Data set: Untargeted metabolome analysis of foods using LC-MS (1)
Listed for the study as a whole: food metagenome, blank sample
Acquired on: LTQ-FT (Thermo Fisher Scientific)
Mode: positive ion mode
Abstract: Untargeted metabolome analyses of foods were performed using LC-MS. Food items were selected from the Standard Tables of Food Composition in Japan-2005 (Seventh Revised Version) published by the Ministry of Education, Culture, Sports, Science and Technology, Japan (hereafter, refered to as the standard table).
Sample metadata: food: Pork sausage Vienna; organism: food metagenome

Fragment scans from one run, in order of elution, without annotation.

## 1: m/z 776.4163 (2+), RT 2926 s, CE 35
strong (>30%): 1061.609 1062.589 491.340
medium (5-30%): 710.258 696.267 1063.659 623.145 949.574 945.367 719.977 767.650 653.679 948.525 719.225 636.805 639.760 802.180 605.436

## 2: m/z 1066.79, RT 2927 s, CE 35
strong (>30%): 1047.895 811.236 753.297 986.788 1001.056 1006.520
medium (5-30%): 999.153 465.958 562.476 1030.766 856.562

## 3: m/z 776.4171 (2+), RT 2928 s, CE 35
strong (>30%): 1061.625 1062.655 491.308
medium (5-30%): 948.562 695.941 622.611 653.820 604.381 1033.688 902.653 565.823 636.206 801.342 949.542 696.686 709.819 767.589 591.190

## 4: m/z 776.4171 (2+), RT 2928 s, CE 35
strong (>30%): 1061.627 1062.666
medium (5-30%): 710.096 622.698 491.301 696.521 719.787 639.466 492.306 948.588 653.701 902.624 636.602 604.628 1063.767 695.903 882.524 580.034

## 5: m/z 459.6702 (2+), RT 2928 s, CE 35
strong (>30%): 450.716
medium (5-30%): 441.653 451.384 442.293
weak (<5%): 419.848

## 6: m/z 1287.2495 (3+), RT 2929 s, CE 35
strong (>30%): 1971.470 1942.704
medium (5-30%): 1599.461 1938.561 1975.464 1980.442 1940.699 1364.979 1735.840 1976.081 1541.400 1921.718 1326.398 1493.428 1958.110 1419.552 1944.909 1371.968

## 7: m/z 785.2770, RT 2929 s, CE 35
strong (>30%): 478.313
medium (5-30%): 737.644 598.440
weak (<5%): 522.683 656.410 766.645 743.448 724.234 725.987 460.380 767.873 757.618 334.198

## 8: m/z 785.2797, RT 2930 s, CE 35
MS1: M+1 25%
strong (>30%): 478.247
medium (5-30%): 767.179 765.878
weak (<5%): 771.115 483.567 782.991 720.079 409.199 611.400 606.549 671.547 731.244

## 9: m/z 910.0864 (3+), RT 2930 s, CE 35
strong (>30%): 1986.834 1994.408
medium (5-30%): 1098.550 1995.095 1008.833 1961.296 841.134 1963.748 1926.422 956.207
weak (<5%): 896.740 875.292 1858.330 967.002 986.641 1046.429 891.679 884.757

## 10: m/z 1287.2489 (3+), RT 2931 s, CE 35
strong (>30%): 1881.736 1832.516 1364.416 1340.712 1997.176 1309.351 1352.651 1251.946
medium (5-30%): 1967.821 1598.776 1540.856 1406.748 1353.446 1747.130 1847.935 986.616 985.779 1460.002

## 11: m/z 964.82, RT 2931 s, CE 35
strong (>30%): 908.084 946.340 920.487 450.430 774.681 478.133 735.330 613.602 781.473 337.368
medium (5-30%): 862.924 916.387 835.647 549.620 848.818 662.214

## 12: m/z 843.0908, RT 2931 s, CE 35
strong (>30%): 784.313 790.962 800.100 779.918 812.602 697.305 825.111 781.306 537.844
medium (5-30%): 824.322 788.981 690.549 807.425 628.280 506.117 647.410 679.418 508.203

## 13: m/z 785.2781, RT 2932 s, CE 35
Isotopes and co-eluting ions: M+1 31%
strong (>30%): 478.348
medium (5-30%): 695.065 775.749 767.168
weak (<5%): 500.465 719.184 733.154 705.932

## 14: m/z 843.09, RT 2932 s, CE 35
strong (>30%): 799.221 819.879 724.655 368.984 506.064 796.223 753.477 798.352 751.070 536.096 514.518 611.646 825.408 530.992 726.912 814.590
medium (5-30%): 634.248 575.132

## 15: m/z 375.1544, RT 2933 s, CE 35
strong (>30%): 193.974 347.190
medium (5-30%): 357.108 151.986 166.148 181.942
weak (<5%): 297.242

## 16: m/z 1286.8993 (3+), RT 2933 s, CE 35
strong (>30%): 1981.441 1916.748 1352.719
medium (5-30%): 1364.361 1946.506 1269.149 1973.183 1434.607 1935.843 1324.349 1477.421 1474.927 1257.851 1939.947 1987.943 1312.939 1342.699 1966.359

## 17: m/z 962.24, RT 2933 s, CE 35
strong (>30%): 900.894 946.737 850.115
medium (5-30%): 895.313 654.206 784.177 914.334 664.584 717.392 277.192 858.777 409.203 909.383 733.669
weak (<5%): 663.913 934.259

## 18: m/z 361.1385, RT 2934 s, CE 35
strong (>30%): 333.179 343.120 315.166
medium (5-30%): 283.241 325.186 178.077 297.129 255.034 301.188 273.213

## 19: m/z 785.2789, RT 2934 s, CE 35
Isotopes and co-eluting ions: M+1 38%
strong (>30%): 479.396 478.356
medium (5-30%): 673.089 752.922 761.081 633.816 736.423 776.572 749.631 737.676 476.284 755.687 741.998 625.624 533.066 710.137 709.482 574.338

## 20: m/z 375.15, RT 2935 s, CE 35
strong (>30%): 194.006 347.133
medium (5-30%): 357.085 151.992 329.316 166.091 182.076
weak (<5%): 297.222

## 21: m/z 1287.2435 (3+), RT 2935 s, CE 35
strong (>30%): 1884.449 1928.660 1946.364 1940.564
medium (5-30%): 1971.770 1406.960 1983.066 1372.484 1898.466 1540.895 1115.139 1364.720 1997.998 1803.434 1876.186 1953.000 1541.592 1571.178

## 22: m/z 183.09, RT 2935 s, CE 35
strong (>30%): 155.030
medium (5-30%): 165.006 123.003 146.949
weak (<5%): 141.919 129.013

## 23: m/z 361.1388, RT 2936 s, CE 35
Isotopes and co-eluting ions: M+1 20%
strong (>30%): 333.193 343.153 315.238
medium (5-30%): 297.189 325.078 283.243 255.209 301.257 178.141 273.090

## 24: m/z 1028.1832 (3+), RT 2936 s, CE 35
strong (>30%): 1957.218
medium (5-30%): 1945.617 1956.130 1320.245 1966.110 1116.378 1920.513 1010.443 1998.408 958.844 1144.838 1962.182 999.031 1916.583 1988.765 1999.895 1254.509 1934.357

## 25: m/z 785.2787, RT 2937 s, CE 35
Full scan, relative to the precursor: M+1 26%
strong (>30%): 479.267 478.229
medium (5-30%): 769.082 733.009 768.147 397.906 743.053 725.596 382.300 552.397 242.072 366.328 300.292
weak (<5%): 412.233 726.231 731.402 608.824 761.698

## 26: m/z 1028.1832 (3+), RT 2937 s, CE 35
strong (>30%): 1910.244 1965.140 1320.269 1948.333 1999.506 1144.993 1993.342 1985.426
medium (5-30%): 1186.242 1195.257 996.635 1978.851 1467.132 980.832 1913.477 981.960 1741.265 1251.830

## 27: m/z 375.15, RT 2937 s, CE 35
strong (>30%): 194.099 347.234
medium (5-30%): 357.135 151.986 182.066 297.152
weak (<5%): 165.976 325.224 358.092 329.222

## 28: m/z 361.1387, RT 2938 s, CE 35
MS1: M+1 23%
strong (>30%): 333.277 343.237 315.147
medium (5-30%): 325.151 273.123 283.159 178.112 297.148 301.159 255.131

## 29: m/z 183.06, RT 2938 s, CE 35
strong (>30%): 154.988
medium (5-30%): 164.911 122.986 146.962
weak (<5%): 141.889

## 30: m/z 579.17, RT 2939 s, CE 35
strong (>30%): 301.188
medium (5-30%): 433.110
weak (<5%): 560.488 562.768 496.233 411.405 543.108

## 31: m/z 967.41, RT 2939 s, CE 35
strong (>30%): 945.371 900.454
medium (5-30%): 304.130 401.987 853.757 840.149 625.143 626.426
weak (<5%): 582.417 908.967

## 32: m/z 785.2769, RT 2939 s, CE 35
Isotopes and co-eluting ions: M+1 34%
strong (>30%): 479.298 755.698 478.582 677.617 763.497 752.028 776.104 733.087
medium (5-30%): 745.280 698.059 650.347 753.665 732.194 541.314 758.753 634.739 768.328 656.024

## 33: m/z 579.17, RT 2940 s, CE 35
strong (>30%): 301.088
medium (5-30%): 433.148
weak (<5%): 560.894 487.230 563.050 496.899

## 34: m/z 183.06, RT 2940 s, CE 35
strong (>30%): 155.033
medium (5-30%): 164.872 122.894 146.833

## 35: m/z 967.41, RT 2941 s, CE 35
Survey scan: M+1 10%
strong (>30%): 918.450 710.899 802.667 748.465 778.180 948.939 888.604 939.685 899.215 660.308 474.290 820.591
medium (5-30%): 756.047 829.500 916.754 756.718 482.960 929.237

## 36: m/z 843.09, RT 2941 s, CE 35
strong (>30%): 806.549 698.038 761.282 797.593 798.339
medium (5-30%): 827.821 536.136 781.872 825.606 645.696 764.789 426.053 796.927 704.522 493.265 453.847 784.256 779.084

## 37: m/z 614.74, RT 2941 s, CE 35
strong (>30%): 598.475 533.256 429.709 567.920 452.454 570.992 421.833 470.228 434.466 597.133
medium (5-30%): 443.348 417.324 340.096 427.439 516.049 579.415 582.238 329.345

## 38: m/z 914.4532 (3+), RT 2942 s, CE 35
strong (>30%): 1982.294 799.896
medium (5-30%): 1931.078 887.769 1943.382 1051.105 1124.189 1993.912 981.894 1948.044 902.726 1904.323 1006.931 1083.738 1829.800 1111.130
weak (<5%): 811.996 1789.975

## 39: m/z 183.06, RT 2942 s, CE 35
strong (>30%): 154.986
medium (5-30%): 164.888 122.977 146.896
weak (<5%): 141.928

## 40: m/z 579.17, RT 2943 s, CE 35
strong (>30%): 301.124
medium (5-30%): 433.178 563.013
weak (<5%): 285.931 487.306 537.133 294.926 561.306 482.216 397.146 560.586 496.057 277.254

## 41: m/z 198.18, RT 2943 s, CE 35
strong (>30%): 82.978 180.088 166.001 151.950 96.977 120.951 106.938 170.163 156.914 111.054 92.972
medium (5-30%): 94.881 125.018 156.119 72.007 180.996 142.139 127.995

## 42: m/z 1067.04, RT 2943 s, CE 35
strong (>30%): 1014.213 1042.277 984.272 940.933 856.082 1015.618 1023.229 1057.885 993.294 874.451 831.712
medium (5-30%): 1025.151 986.218 1044.211 649.442 769.597 923.981 1005.447

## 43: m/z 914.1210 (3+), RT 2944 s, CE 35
strong (>30%): 1991.612 800.090 1999.985 1852.125
medium (5-30%): 1124.170 1883.645 1051.071 1142.036 887.885 1051.890 1954.897 799.042 902.549 972.725 1996.684 881.672 1998.660 1013.298

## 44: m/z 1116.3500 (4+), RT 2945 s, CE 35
strong (>30%): 1969.564 1964.197 1805.705
medium (5-30%): 1925.955 1955.521 1950.165 1900.091 1944.459 1101.983 1997.227 1971.332 1934.807 1913.310 1914.065 1907.155 1183.985 1369.467
weak (<5%): 1981.844

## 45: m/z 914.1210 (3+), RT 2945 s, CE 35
strong (>30%): 800.136 1896.818
medium (5-30%): 1880.261 864.657 1975.304 1987.657 1124.520 1013.378 1947.795 1998.017 1992.854 1995.111 1141.759 1125.549 1142.714 988.197 998.589 995.439

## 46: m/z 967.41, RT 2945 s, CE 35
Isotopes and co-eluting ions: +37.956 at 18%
strong (>30%): 881.204 805.908 929.601 952.313 923.333 803.596
medium (5-30%): 621.468 844.393 852.173 947.665 931.647 891.175 908.879 607.197 623.214 827.614 949.352 731.863

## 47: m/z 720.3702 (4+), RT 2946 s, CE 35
strong (>30%): 711.729 1949.919 1940.153
medium (5-30%): 887.293 1830.985 1965.480 1975.977 920.648 1750.393 1993.396 736.027 773.004 914.923 1983.787 787.951 881.244 1961.257 691.810

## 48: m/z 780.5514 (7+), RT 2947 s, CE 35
strong (>30%): 1956.561 1973.230 1960.499
medium (5-30%): 1989.483 1983.531 1860.240 1953.152 1862.034 725.946 834.694 758.985 796.247 763.806 700.582 881.426 937.030 1979.250 1931.583

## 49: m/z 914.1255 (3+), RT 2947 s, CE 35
strong (>30%): 1962.929 1982.241 1978.182
medium (5-30%): 1851.341 800.069 1947.691 864.415 943.333 1142.338 1967.880 1811.150 1911.220 742.020 1926.702 1145.739 887.562
weak (<5%): 1996.038 1900.572

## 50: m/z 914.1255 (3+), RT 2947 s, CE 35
strong (>30%): 800.201
medium (5-30%): 1906.718 1940.797 1124.348 1956.901 1954.826 864.737 1950.228 1979.912 1869.089 1143.270 882.067 1013.343 1994.496 1125.304 1888.139 1992.260 1088.792

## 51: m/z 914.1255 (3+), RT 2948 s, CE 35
strong (>30%): 1874.504 1979.908 1900.928 1989.305 1946.063 1955.424 1974.415
medium (5-30%): 1868.361 853.926 1040.448 896.634 1949.205 1005.419 606.319 767.511 1269.772 1189.281 1025.960

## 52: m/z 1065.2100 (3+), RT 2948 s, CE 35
strong (>30%): 1986.291 1983.639 1994.533 1958.227 1376.966 1989.419
medium (5-30%): 1123.880 1882.359 1984.958 1905.669 1152.505 1974.333 1192.745 1134.630 1153.283 941.079 1972.187 1092.482

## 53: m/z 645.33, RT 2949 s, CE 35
strong (>30%): 554.057 636.512 588.382 573.692 627.280 552.595 541.275 560.868 617.240 629.571 575.798
medium (5-30%): 634.833 581.009 568.967 583.744 398.953 516.679 618.090

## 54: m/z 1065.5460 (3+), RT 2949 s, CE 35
strong (>30%): 1973.172 1989.874 1966.865
medium (5-30%): 1151.644 1949.645 1971.907 892.350 1959.968 970.424 1152.332 1016.102 1921.795 1955.197 1934.212 870.464 1021.694 1039.461 1123.284

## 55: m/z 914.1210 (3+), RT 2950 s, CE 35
strong (>30%): 800.122 1124.343
medium (5-30%): 1997.402 1989.107 1976.180 1725.223 1142.422 864.447 1967.347 1125.400 1041.016 1988.362 1994.139 1128.897 1958.831 1955.439 1070.104 1009.775

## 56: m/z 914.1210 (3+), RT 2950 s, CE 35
strong (>30%): 1975.597 1982.592 1946.879 1969.299 1972.453
medium (5-30%): 1928.449 1887.948 1953.807 1068.805 1051.056 1978.565 887.373 1934.671 895.652 864.496 859.431 1044.273 1942.844

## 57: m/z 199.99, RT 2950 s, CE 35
strong (>30%): 158.807
medium (5-30%): 182.055
weak (<5%): 98.021 164.062

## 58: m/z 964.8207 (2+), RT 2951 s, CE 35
strong (>30%): 1915.436
medium (5-30%): 949.297 1056.796 1880.591 1885.960 1201.204 1047.623 1868.590 934.496 1033.783 1368.670 1892.239 799.094
weak (<5%): 1914.135 717.026 834.561 661.824 875.336

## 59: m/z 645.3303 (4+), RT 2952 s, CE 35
strong (>30%): 784.069 1963.839 1973.764 804.873
medium (5-30%): 799.161 776.142 1931.345 1996.039 778.377 770.260 1849.688 627.507 1899.690 560.903 1956.268 715.024 636.585 444.369

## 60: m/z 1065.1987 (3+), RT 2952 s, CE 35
strong (>30%): 1961.596
medium (5-30%): 1995.402 1921.104 1935.859 1973.749 1974.464 1072.400 1999.009 1991.428 1990.080 1904.526 1992.536 1139.747
weak (<5%): 1020.822 1776.253 1945.489 1481.310 1173.076

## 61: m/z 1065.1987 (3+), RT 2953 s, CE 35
strong (>30%): 1995.692 1991.524 1123.221 1988.285
medium (5-30%): 1982.895 1963.779 1921.723 1952.149 1151.879 1974.809 892.328 1905.433 1959.797 1966.510 1401.047 1999.303 1374.404 1376.290

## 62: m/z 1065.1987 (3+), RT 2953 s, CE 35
strong (>30%): 1963.634 1953.752
medium (5-30%): 1993.410 1985.966 1995.416 1932.334
weak (<5%): 1991.552 1837.187 1999.863 1961.867 1934.583 1033.389 1954.873 1951.403 1198.050 1973.491 1157.013

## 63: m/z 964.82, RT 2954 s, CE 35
strong (>30%): 599.947 275.608 666.432 914.296

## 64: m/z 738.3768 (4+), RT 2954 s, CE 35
strong (>30%): 1986.246 1931.705 729.351 1990.019 1988.780 1990.846 1861.805 1972.281
medium (5-30%): 711.570 920.633 1949.269 1987.017 1962.219 1976.153 914.644 887.107 1905.026 881.090

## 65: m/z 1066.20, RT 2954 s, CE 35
strong (>30%): 796.597 780.143 951.982 659.160 1050.523 789.445 984.388 750.071 892.276 777.403 993.455 873.513 893.382 692.572
medium (5-30%): 793.420 862.571 558.715 578.390

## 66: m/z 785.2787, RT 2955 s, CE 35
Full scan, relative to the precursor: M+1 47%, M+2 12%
strong (>30%): 478.334
medium (5-30%): 756.572 766.988
weak (<5%): 674.233 751.104 732.497 768.556 772.399 447.436 609.289

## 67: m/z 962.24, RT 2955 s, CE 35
strong (>30%): 945.174 884.528 849.561
medium (5-30%): 944.451 811.391 848.740 906.761 834.435 896.254 717.502 499.310 741.495 913.562 655.488 915.080 675.494 900.036 768.598

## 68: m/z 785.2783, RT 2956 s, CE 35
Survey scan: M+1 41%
strong (>30%): 478.262
weak (<5%): 767.389 460.485 700.958 679.268 743.275 753.541

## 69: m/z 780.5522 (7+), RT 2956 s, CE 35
strong (>30%): 1987.169 1991.404 1982.373 1999.953 1978.702 824.362
medium (5-30%): 725.504 700.667 799.758 834.924 936.993 716.274 908.254 755.689 1969.514 763.564 892.666 1098.412

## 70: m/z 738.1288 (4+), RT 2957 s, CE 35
strong (>30%): 1996.019
medium (5-30%): 1977.555 1972.060 729.390 1988.678 1970.523 1949.548 1967.265 1983.078 1992.063
weak (<5%): 1932.592 1958.909 1862.645 920.675 711.460 1930.005 1963.283 707.247

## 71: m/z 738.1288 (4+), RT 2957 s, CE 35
strong (>30%): 1992.444 729.461 711.614 920.571
medium (5-30%): 1983.719 887.005 1993.234 1927.779 1989.604 948.394 954.423 824.559 853.853 715.931 1897.096 725.845 682.902 686.248

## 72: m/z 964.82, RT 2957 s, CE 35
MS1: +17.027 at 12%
strong (>30%): 891.813 896.123 657.564 947.236
medium (5-30%): 948.895 506.477

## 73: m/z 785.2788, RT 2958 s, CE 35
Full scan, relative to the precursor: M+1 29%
strong (>30%): 478.320
weak (<5%): 767.044

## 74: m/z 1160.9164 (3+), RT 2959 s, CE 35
strong (>30%): 1966.403 1295.239
medium (5-30%): 1376.434 1266.811 1344.837 892.108 1053.226 1284.308 1612.644 1902.872 1982.279 1960.175 1531.912 1260.666 1041.538 1988.314 1957.428 1400.869
